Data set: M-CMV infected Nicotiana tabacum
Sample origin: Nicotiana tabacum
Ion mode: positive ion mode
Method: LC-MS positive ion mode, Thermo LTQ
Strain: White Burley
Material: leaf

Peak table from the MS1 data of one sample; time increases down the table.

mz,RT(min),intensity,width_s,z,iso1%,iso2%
382.3,5.39,1.3e4,5,-,-,-
668.5,5.39,1.2e4,5,-,-,-
491.5,5.39,3.5e4,2,-,-,-
834.9,5.39,1.4e4,3,-,-,-
997.5,5.39,1.3e4,7,-,-,-
715.1,5.40,3.4e4,2,-,-,-
901.1,5.40,1.4e4,6,-,-,-
743.7,5.40,1.4e4,5,-,-,-
904.1,5.41,6.5e4,2,-,-,-
790.5,5.41,6.0e4,2,-,-,-
577.7,5.41,5.9e4,3,-,-,-
578.5,5.41,5.4e4,2,-,-,-
879.2,5.41,5.0e4,3,-,-,-
321.5,5.41,5.0e4,2,-,-,-
766.2,5.41,4.5e4,4,-,-,-
907.0,5.41,4.4e4,2,-,-,-
206.2,5.41,3.8e4,2,-,-,-
231.2,5.41,3.1e4,2,-,-,-
419.4,5.41,3.1e4,3,-,-,-
901.7,5.41,3.1e4,3,-,-,-
792.4,5.41,2.6e4,4,-,-,-
765.4,5.41,2.6e4,2,-,-,-
723.6,5.41,2.4e4,2,1,40,-
318.3,5.41,2.4e4,3,-,-,-
878.0,5.41,2.2e4,9,-,-,-
645.4,5.41,2.2e4,3,-,-,-
855.1,5.41,2.0e4,5,1,46,-
587.4,5.41,2.0e4,3,1,52,-
812.5,5.41,2.0e4,11,-,-,-
158.4,5.41,1.9e4,6,-,-,-
233.3,5.41,1.9e4,3,-,-,-
238.1,5.41,1.8e4,4,-,-,-
385.4,5.41,1.7e4,5,-,-,-
719.1,5.41,1.7e4,4,-,-,-
949.3,5.41,1.7e4,8,-,-,-
863.5,5.41,1.6e4,7,-,-,-
693.4,5.41,1.6e4,5,-,-,-
392.3,5.41,1.6e4,11,-,-,-
192.3,5.41,1.4e4,9,-,-,-
407.3,5.41,1.4e4,2,-,-,-
